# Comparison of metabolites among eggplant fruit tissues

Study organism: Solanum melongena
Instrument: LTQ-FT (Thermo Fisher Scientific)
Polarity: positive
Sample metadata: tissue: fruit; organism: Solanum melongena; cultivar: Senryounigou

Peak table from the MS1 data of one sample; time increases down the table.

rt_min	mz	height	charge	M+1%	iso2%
22.55	434.241	4.2e4	2	45	-
22.55	722.447	2.5e4	1	31	-
22.55	434.247	2.5e4	2	34	-
22.55	434.255	2.3e4	2	37	-
22.55	576.389	1.9e4	-	-	-
22.55	434.223	1.6e4	2	44	-
22.55	434.251	1.5e4	2	57	-
22.55	434.217	1.3e4	-	-	-
22.55	434.267	1.1e4	2	42	-
22.55	434.229	9.3e3	-	-	-
22.55	610.284	8.6e3	-	-	-
22.55	434.754	8.1e3	-	-	-
22.55	975.540	7.5e3	-	-	-
22.55	434.262	7.2e3	2	59	-
22.55	869.304	4.7e3	3	93	-
22.55	289.484	3.8e3	-	-	-
22.55	869.281	3.7e3	3	218	-
22.55	870.391	3.5e3	-	-	-
22.55	289.488	3.5e3	-	-	-
22.59	810.415	2.2e4	2	84	-
22.59	235.180	1.5e4	1	15	-
22.62	376.038	1.9e4	-	-	-
22.68	1067.082	8.2e3	1	42	-
22.72	1066.580	3.1e4	1	60	16
22.72	739.427	5.3e3	1	52	-
22.72	1066.503	4.1e3	1	81	-
22.72	1031.262	4.0e3	1	62	-
22.75	1031.543	7.0e5	1	54	17
22.75	1031.580	1.0e5	1	46	14
22.75	1032.518	5.5e4	1	32	9
22.75	515.754	3.5e4	2	49	-
22.75	515.763	2.9e4	2	51	-
22.75	515.773	2.4e4	2	39	-
22.75	515.792	1.0e4	2	46	-
22.75	343.849	9.9e3	3	45	-
22.75	343.853	6.5e3	3	68	-
22.75	515.729	6.3e3	2	53	-
22.75	343.837	6.1e3	-	-	-
22.75	515.720	5.4e3	2	59	-
22.75	1040.057	5.3e3	2	72	-
22.75	515.738	5.1e3	2	56	-
22.75	886.488	4.7e3	-	-	-
22.75	343.833	4.6e3	-	-	-
22.75	515.801	4.6e3	-	-	-
22.75	1031.198	3.8e3	1	61	-
22.75	343.845	3.5e3	3	55	-
22.78	378.038	4.9e3	-	-	-
22.81	515.780	5.0e3	1	33	-
22.81	1120.729	4.8e3	-	-	-
23.17	954.505	3.2e5	1	47	18
23.17	954.447	5.4e4	1	51	20
23.17	954.530	4.4e4	-	-	-
23.17	954.387	4.0e4	1	52	17
23.17	477.239	1.7e4	-	-	-
23.17	477.256	7.9e3	-	-	-
23.17	956.554	5.2e3	-	-	-
23.23	235.180	1.4e4	1	17	-
23.23	885.485	6.9e3	1	48	-
23.35	379.039	3.5e3	-	-	-
23.39	1117.543	1.7e5	1	57	19
23.39	1117.512	6.7e4	1	60	22
23.39	1152.581	2.0e4	1	73	21
23.39	1118.045	1.5e4	-	-	-
23.39	1118.597	1.3e4	1	44	10
23.39	558.762	1.0e4	2	62	-
23.39	558.752	9.9e3	2	49	-
23.39	1118.688	7.0e3	1	60	-
23.39	558.770	3.5e3	-	-	-
23.39	1153.082	3.4e3	-	-	-
23.43	1118.467	4.8e3	-	-	-
23.64	559.338	3.9e3	-	-	-
23.78	235.181	1.2e4	-	-	-
23.78	1045.558	7.2e3	1	74	26
23.87	753.407	4.0e3	-	-	-
24.29	235.180	1.3e4	-	-	-
24.54	1013.367	4.0e3	1	50	-
24.71	235.180	1.2e4	-	-	-
25.30	811.419	8.3e3	-	-	-
25.30	1015.383	6.4e3	1	45	-
25.43	1015.380	5.7e3	1	51	-
25.43	625.276	5.3e3	1	26	-
25.69	235.180	1.4e4	-	-	-
25.82	575.370	5.0e3	-	-	-
25.95	235.180	1.4e4	-	-	-
26.25	379.039	4.1e3	-	-	-
26.33	559.338	3.6e3	-	-	-
26.63	600.294	1.6e4	-	-	-
26.76	680.328	5.0e3	1	35	-
26.88	559.338	4.0e3	-	-	-
27.00	609.255	4.5e3	-	-	-
27.11	235.180	1.5e4	-	-	-
27.15	540.612	3.9e3	-	-	-
27.30	380.032	1.0e4	-	-	-
27.41	602.310	3.9e3	-	-	-
27.52	496.307	4.9e3	-	-	-
27.52	496.315	4.4e3	-	-	-
27.56	609.281	3.4e4	-	-	-
27.56	497.343	2.2e4	1	6	-
27.59	609.295	4.6e3	-	-	-
27.70	602.311	1.4e4	-	-	-
